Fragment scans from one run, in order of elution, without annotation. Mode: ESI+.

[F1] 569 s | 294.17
252.1240/100
276.1219/75
116.9696/11
277.1102/9
234.2188/8
248.1369/8
208.1510/8
275.2094/7
262.1814/7
249.1382/6
116.0313/6
160.9059/5
133.9742/5
250.1588/5
180.1353/4
259.2438/4
258.2594/4
266.1101/4
190.1019/3
284.7779/3
235.2776/3

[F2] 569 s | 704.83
686.1713/100
687.1688/73
668.2606/20
660.4052/18
669.2346/16
661.1823/15
673.3745/10
643.2230/9
560.0834/8
546.9897/8
642.1765/7
645.2136/7
695.1236/7
696.1878/6
659.2713/6
670.0421/6
688.1066/5
542.3059/4
662.0009/4
507.2167/4
571.3616/4
404.1096/4
528.2584/3
558.2446/3
658.4222/3
635.0550/3
644.2998/3
671.7863/3
674.1785/3
538.1513/3
409.0428/3
641.5291/3
599.2600/3
676.3272/3
631.0207/3
664.5739/3

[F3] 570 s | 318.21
300.1110/100
214.1467/69
301.1376/16
258.0699/12
274.0381/12
258.9666/11
172.1156/10
272.0526/8
176.0923/7
282.1170/6
232.1794/5
273.1368/4
286.0231/4
290.0953/4
186.0187/4
276.2214/4
256.2156/4
291.0556/3
248.1883/3
240.1641/3
283.0156/3
245.1830/3
244.1378/3
254.0699/3
262.1644/3
215.9893/2
261.2067/2
230.9474/2
219.2290/2

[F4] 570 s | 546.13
528.1470/100
527.2226/27
529.1634/14
510.1244/10
501.4106/8
502.2155/7
500.1074/6
511.1409/6
509.2574/4
418.1806/4
484.2144/3
485.2744/3
483.1765/3
523.4418/2
537.6607/2

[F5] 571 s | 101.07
59.9462/100
58.9294/44
83.0850/15
73.0454/6

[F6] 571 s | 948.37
929.4865/100
930.3587/40
911.9738/35
903.6929/26
898.9884/26
904.5565/23
887.5062/18
620.2007/17
885.4780/16
849.5759/16
711.2285/15
935.3363/15
815.4902/14
865.8812/14
919.0533/14
889.0646/13
876.8316/13
890.2271/13
938.8139/12
672.0193/12
779.2545/12
886.3448/12
772.3352/11
621.2656/10
764.1185/10
912.9646/9
767.4517/8
448.0685/8
820.5367/7
742.1249/7
490.1973/6
773.2560/6
884.1357/6
850.7414/6
777.2944/6
747.1980/5

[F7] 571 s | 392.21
374.1753/100
375.1138/19
346.1904/12
348.2480/11
356.1270/11
332.2232/8
330.2023/8
360.0914/6
328.1429/5
364.1766/4
382.7253/4
347.2541/3
333.1266/3
312.9173/3
356.8279/2
334.1371/2
318.2684/2
357.4308/2
262.1986/2

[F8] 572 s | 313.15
296.1222/100
165.9314/26
295.1400/26
148.9143/12
148.0608/5
269.1145/5
267.1347/4
277.2780/2

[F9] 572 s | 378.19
360.1844/100
361.0923/23
359.1610/12
334.1596/7
332.1385/6
342.0084/5
288.2524/3
316.1649/3
318.0648/3
333.1541/3
343.0560/3
369.2361/2
289.1561/2

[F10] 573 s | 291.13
273.1063/100
245.1271/44
272.1949/20
247.2052/12
246.1020/12
274.0590/8
263.2197/7
218.0080/7
248.1992/6
259.0539/6
255.1097/5
219.1555/4
204.1138/4
249.2488/4
203.0441/3
206.0013/3
282.3278/3
230.1333/3
191.0551/3
231.1553/3
232.0112/2
205.1598/2

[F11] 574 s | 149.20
121.0871/100
131.1250/46
93.1089/41
121.9741/39
127.8676/26
109.0947/24
107.1444/23
87.0385/21
108.1216/19
106.1339/10
74.0000/5
103.9167/4
116.0833/4
103.0000/3

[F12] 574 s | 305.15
287.0190/100
275.0901/25
286.1136/23
259.1387/18
288.0301/18
205.0505/17
262.9987/14
261.1010/12
260.1263/11
269.0952/10
245.2225/9
203.0071/9
277.0407/8
258.0928/7
244.1836/5
246.2139/4
242.1709/4
243.1440/4
247.1043/4
227.2855/4
235.1521/3
257.2184/3
262.1325/3
191.1002/3
201.0340/3
230.1440/3
295.7520/3
249.0734/3
241.1501/3
273.1900/3
147.0635/3
217.0178/2
219.0656/2
218.1288/2
178.1394/2

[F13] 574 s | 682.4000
664.1306/100
638.1475/28
665.1920/23
646.1204/14
650.1321/8
636.1924/6
639.2415/6
637.0920/6
602.3345/5
650.7717/5
663.2971/5
673.3290/4
600.5239/4
581.3904/4
476.2060/3
519.1909/3
621.5258/3
628.1339/3
666.2750/3
571.5090/3
456.2330/3
609.3224/3
549.9900/2
470.3012/2
632.6404/2
589.2282/2
658.0729/2
616.0076/2
629.2346/2
579.4078/2
461.2445/2
660.8118/2
618.0192/2
595.0634/2
670.0670/2
623.0854/2

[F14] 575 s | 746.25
728.1780/100
727.4638/22
728.8702/13
702.4756/13
710.0779/11
729.4739/10
683.4387/10
723.1843/8
710.7330/7
714.3907/7
692.5071/6
701.3008/6
701.8411/6
684.0602/5
491.1780/5
584.2317/5
664.3625/5
705.9652/4
709.5355/4
697.8605/4
541.8217/4
638.2544/4
579.3909/4
618.3168/3
665.5164/3
640.9498/3
604.1868/3
649.1536/3
719.4103/3
612.7264/3
693.9786/3
367.3282/3
656.3665/3
662.7459/3
657.2662/3
575.5412/3

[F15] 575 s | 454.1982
392.1918/100
436.1487/45
410.1820/44
393.1494/21
220.1194/19
334.2044/17
418.2317/16
437.1402/12
435.2182/11
411.2131/10
263.0658/8
262.1195/8
400.1461/7
419.0929/7
276.1890/6
248.1048/6
260.1376/4
178.1465/4
348.1717/4
408.1912/4
176.0597/4
335.1481/4
221.1768/3
288.2719/3
409.2253/3
374.2393/3
356.2531/3
135.0250/3
219.1182/2
366.2046/2
391.1372/2
312.2120/2

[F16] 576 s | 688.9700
670.1675/100
671.2039/39
645.3325/22
644.3455/17
635.1511/9
652.1818/9
642.0143/9
643.1290/9
627.4897/8
607.1224/7
609.1800/7
546.4746/6
561.1899/6
630.3679/5
615.3685/5
671.9229/5
559.9279/5
656.2514/5
680.5579/5
542.1892/5
661.0377/4
635.7479/4
634.3049/4
617.6469/4
590.9946/4
568.1458/4
589.3930/4
667.8848/4
624.0011/4
598.3690/4
561.9998/3
312.2453/3
652.9129/3
555.3721/3
297.3517/3
445.0701/3

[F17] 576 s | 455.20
392.1688/100
394.1540/59
410.1999/56
437.1508/47
393.1903/43
436.2355/40
220.0848/36
412.2187/28
418.2197/26
334.1910/24
263.1673/20
411.2175/20
438.2329/19
419.1979/12
262.2156/12
276.1559/11
248.2544/10
288.2233/7
409.1883/7
178.0394/7
260.2017/7
335.2292/6
400.2068/6
401.2423/5
312.2350/5
287.1932/5
176.0926/5
348.1148/5
356.1442/4
221.1175/4
420.1398/4
350.1263/4
374.3184/4
177.1107/3
232.1715/3
264.0716/3

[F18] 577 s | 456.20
394.2157/100
438.1539/95
412.1962/45
393.1122/33
439.0257/29
437.1945/25
411.2531/25
395.1963/20
220.1686/17
334.2131/15
410.0605/14
420.2617/13
419.2499/12
263.0425/11
335.1425/9
418.2361/9
392.1806/8
413.1651/8
221.1060/8
262.1544/7
178.1411/7
276.2188/6
400.2610/6
402.2267/6
423.9854/6
421.1705/5
336.2697/5
350.2213/5
176.1092/5
288.2001/5
264.0874/5
396.2375/4
312.3058/4
409.1445/4
376.1374/4
428.2579/4

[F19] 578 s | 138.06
119.9610/100
95.9350/38
109.9697/10
69.0195/5
120.9973/3
107.9966/3
109.0031/2
117.9490/2

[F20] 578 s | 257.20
239.0735/100
113.9456/68
240.0333/55
198.1103/22
210.9946/17
212.1652/13
213.1265/12
229.1238/11
221.0602/11
222.1728/8
196.9996/7
238.2829/6
215.2342/6
213.9704/5
242.0495/5
194.9546/4
229.9615/4
201.2463/3
248.7320/3
243.2414/3
248.1746/3
183.0975/3
224.9939/3
228.2436/2
144.1260/2

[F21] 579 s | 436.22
418.2003/100
363.0504/92
170.0493/29
419.0963/27
417.3648/21
125.9741/21
375.1391/17
400.1796/16
392.1661/15
390.1013/14
404.1315/8
376.2172/7
319.1745/7
391.2950/6
374.1933/6
168.0838/5
408.2867/4
400.9675/4
389.1510/4
390.7482/4
142.9944/3
373.0675/3
241.0700/3
406.2508/3
358.8151/3
383.0486/2
382.1163/2
372.1053/2
315.1666/2

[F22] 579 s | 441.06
423.0938/100
422.2375/95
405.0865/16
378.2059/15
396.1542/15
404.1360/13
424.1634/13
395.0684/13
397.1613/12
379.2213/9
394.0984/9
412.1368/8
406.0630/6
387.0350/6
380.1299/5
360.1470/4
376.9496/4
376.3771/4
316.2299/4
341.9338/3
337.2079/3
410.2182/3
408.1836/3
301.1894/3
341.2122/3
432.3194/3
381.0973/3
353.2535/3
398.1733/3
352.3004/3
359.2472/3
386.3673/3
295.2837/3
372.1373/3
361.0192/2
365.0477/2

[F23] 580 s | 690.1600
672.1381/100
671.2293/60
627.1081/18
646.1990/17
654.3050/17
673.2069/13
645.3694/13
653.2665/11
626.2184/8
628.3019/7
629.1466/7
593.0646/7
657.0739/6
681.0779/6
659.3223/6
666.7290/5
668.1902/5
637.2155/5
557.2455/5
602.4335/4
545.2084/4
635.9672/4
424.1760/4
658.1872/4
601.4882/4
525.0801/4
357.3725/3
478.0587/3
643.1014/3
662.3718/3
489.1816/3
635.3692/3
631.1567/3
641.2178/3
225.2554/3
558.4768/3

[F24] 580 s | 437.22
419.1128/100
363.1286/56
364.0879/37
418.2903/36
169.9668/35
420.0856/27
376.2126/17
375.2786/15
392.1444/15
125.9776/14
401.1333/10
427.9277/9
391.1307/9
393.0076/8
171.1250/8
402.1703/6
127.0086/6
409.1407/6
377.0688/6
394.0643/6
311.2387/5
373.1251/4
143.0221/4
320.1458/4
346.1555/4
400.2826/4
357.2515/4
238.0730/3
319.1720/3
383.2433/3
274.2139/3
378.1735/3
349.1762/3
405.1220/3
358.2436/3
408.2867/3

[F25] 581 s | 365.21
347.0579/100
348.1041/75
321.1387/59
281.1353/47
231.0966/34
346.2075/17
146.9805/14
322.2351/14
320.2274/13
187.0418/12
333.0440/11
318.9988/10
329.1385/7
303.1521/7
282.1946/6
304.0457/5
330.0516/4
356.0933/4
304.9184/4
174.9844/4
301.2012/4
318.1852/4
309.1838/4
336.9875/4
213.1733/3
306.1735/3
277.1013/3
266.1645/3
322.8452/3
328.2068/3
242.0602/3
292.1600/2
276.1558/2
307.0598/2
293.0432/2
248.0807/2

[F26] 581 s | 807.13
789.1545/100
788.2377/59
762.3667/17
771.0246/16
790.0836/15
745.1948/11
779.8246/10
763.1773/10
680.4102/9
744.4182/9
727.0737/8
732.6952/7
646.6315/7
480.3615/7
775.4514/7
725.3978/7
608.3069/7
785.6942/6
784.7299/6
771.5480/5
770.4192/5
760.9686/5
371.2340/5
683.9788/5
505.4337/5
722.9993/5
527.4999/4
689.3571/4
455.1576/4
776.4584/4
721.9965/4
616.2834/4
528.7283/4
589.0733/3
612.2274/3
676.3507/3

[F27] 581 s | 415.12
397.1505/100
396.1581/30
398.0695/30
369.0919/17
371.1752/17
379.0066/10
378.2133/8
370.2728/7
355.1324/7
351.2412/7
382.9630/6
287.2322/6
406.2987/5
380.2079/5
322.0666/5
313.1751/4
354.1561/4
333.2365/4
338.2185/4
315.2484/4
353.0829/3
360.8280/3
136.9980/3
352.2916/3
365.2108/3
216.1126/3
173.1485/3
368.2644/3
372.1036/3
278.7203/3
266.1765/3
387.1690/3
395.6507/3
274.1478/3
277.0012/3
337.0637/2

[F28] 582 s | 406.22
362.1840/100
388.2011/55
389.0899/14
360.1035/8
370.2607/6
342.1782/4
220.1479/4
346.2409/3
331.9742/3
344.3137/3
374.1318/2
347.2183/2

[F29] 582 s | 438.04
311.0858/100
420.1108/93
419.0916/80
376.1852/25
364.1299/20
238.0748/19
402.1783/17
310.1754/15
394.1994/14
393.1020/14
421.1021/12
401.0602/12
170.0234/12
392.0718/11
377.9821/8
266.0886/8
340.1374/7
171.1158/7
408.1346/6
376.9977/6
383.2773/5
402.8835/5
252.0282/5
293.0380/5
289.2723/5
363.1228/5
365.1348/5
375.1637/4
356.2137/4
292.2648/4
374.1740/3
391.0993/3
409.1007/3
274.9875/3
429.1650/3
317.1648/3

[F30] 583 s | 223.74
204.9843/100
205.9978/70
176.9913/21
163.0145/21
153.0125/14
180.9312/13
195.1387/10
165.0851/9
164.1251/8
178.9883/8
148.0522/8
130.0546/8
207.0109/7
178.0759/7
180.0090/6
149.1476/6
182.9445/5
150.0278/5
161.1002/4
128.0263/4
187.2210/4
214.7472/3
125.0362/3
190.9490/3
151.0898/3
147.1898/3
121.0567/3
107.0552/3
182.0163/3
116.0204/3
207.9830/2
192.2070/2

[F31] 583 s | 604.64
586.1047/100
587.0491/87
568.3104/22
560.0987/22
569.1354/18
561.1968/14
573.3564/13
595.0215/10
525.1559/10
542.3486/9
559.0266/8
543.3568/8
595.9111/7
545.1409/7
524.2354/6
457.4698/6
398.3898/6
476.5061/6
592.0938/6
437.3498/5
418.2054/5
565.8175/5
551.2595/5
587.8889/4
486.2293/4
304.9723/4
473.4583/4
571.8971/4
558.2537/4
498.2333/4
514.2072/4
544.3443/3
510.5557/3
458.8842/3
533.1560/3
577.2748/3

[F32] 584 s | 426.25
408.1794/100
390.2110/21
409.1519/20
382.2349/14
364.2211/12
391.2053/7
407.2217/5
380.1420/5
182.1978/4
372.1049/4
366.3097/4
383.1978/3
363.0093/2
318.3477/2
381.3302/2
394.1783/2

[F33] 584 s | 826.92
808.3012/100
809.1826/61
783.3149/23
790.2189/16
791.1179/15
807.6992/14
782.1863/12
795.2116/9
810.0166/8
638.3007/8
505.4108/8
702.1901/7
690.7232/7
652.7334/7
799.8110/7
479.2247/5
706.4097/5
669.0077/5
765.0833/5
599.2684/5
621.7399/5
768.4243/5
283.1549/4
782.7222/4
778.0596/4
543.4675/4
728.9349/4
764.1782/4
721.9146/4
662.0157/4
708.5090/3
612.4561/3
726.6136/3
781.2947/3
641.2701/3
735.5551/3

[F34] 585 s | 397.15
379.1724/100
378.2759/22
353.1148/19
380.2076/17
351.1914/13
361.1858/11
337.1588/7
365.0835/6
335.1335/5
317.2058/4
368.9535/4
352.0845/4
339.2307/3
343.0110/3
361.9471/3
354.2708/3
271.2442/3
297.1279/3
334.2960/2
315.0437/2
350.2420/2
336.1913/2
292.2735/2
185.2116/2

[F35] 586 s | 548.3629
503.1443/100
530.1354/48
531.1949/14
512.1791/9
505.2895/5
459.1901/5
177.0246/4
503.9591/4
415.1293/3
486.2178/3
502.3101/3
221.1628/3
353.1469/2
517.3008/2
309.1619/2
539.3093/2

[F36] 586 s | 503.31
485.1475/100
486.1337/39
459.1964/27
177.0325/23
220.9599/20
415.2244/16
467.1155/15
441.1133/12
309.0284/12
265.1244/11
353.0983/9
471.3640/8
457.2505/8
493.6653/8
397.1032/7
468.0497/6
449.2475/6
371.1080/5
283.2381/5
487.2717/4
494.8462/4
174.9431/4
327.1870/3
239.1251/3
444.0706/3
219.0962/3
474.8537/3
421.2051/3
414.1283/3
458.1015/3
438.9039/3
375.0194/3
484.2498/2
311.1971/2
431.0865/2
443.2906/2

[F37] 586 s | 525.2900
507.1262/100
508.1236/38
481.3118/29
489.1227/28
479.1556/16
490.2562/13
463.2584/13
493.2476/10
480.3506/9
445.0499/9
506.3615/8
462.3895/7
516.1476/7
497.7529/6
464.3182/5
496.4269/5
482.2793/4
465.2217/4
419.1162/4
516.6810/4
379.2480/4
422.2804/4
427.3671/3
488.2667/3
369.4081/3
423.3775/3
275.0876/3
478.5770/3
435.1587/3
394.0473/3
439.4012/3
410.9014/3
455.1633/3
425.3080/3
477.4032/3
325.0399/2

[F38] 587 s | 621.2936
603.2158/100
604.1899/23
426.2151/21
585.1978/14
559.1992/13
304.1466/10
500.2351/10
577.1321/10
259.1022/7
305.0972/7
612.6043/7
560.2104/7
567.3693/6
303.0060/6
245.1231/5
602.4500/5
578.0676/5
575.9566/5
549.2118/5
318.1141/4
611.7221/3
575.0856/3
301.2335/3
589.1439/3
586.1274/3
561.7479/3
482.3449/2
540.5443/2
438.2014/2
561.0191/2
571.9539/2
557.2657/2

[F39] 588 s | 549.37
503.2132/100
504.1824/45
531.1626/40
532.1376/19
505.2523/9
309.1069/6
514.1236/5
415.1372/5
513.1818/5
539.9044/4
459.1717/4
506.2714/3
177.0401/3
486.0840/3
220.9700/3
489.1208/3
518.0816/3
485.2323/3
488.2325/2
265.0776/2

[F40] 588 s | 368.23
323.0281/100
350.1738/65
322.0896/57
305.0870/53
351.0713/18
349.2060/15
332.0558/10
172.9852/9
324.0973/7
308.2130/7
195.0440/6
333.0741/6
336.1698/5
325.0057/3
321.2347/3
306.2627/3
291.0517/3
326.2638/3
359.3056/2
340.1684/2

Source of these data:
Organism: Spheciospongia vesparium
MS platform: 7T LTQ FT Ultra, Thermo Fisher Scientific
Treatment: exhalent seawater
Setting: near-shore hard bottom reef
Material: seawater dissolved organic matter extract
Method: reverse phase LC, positive ESI, FT-ICR
Study: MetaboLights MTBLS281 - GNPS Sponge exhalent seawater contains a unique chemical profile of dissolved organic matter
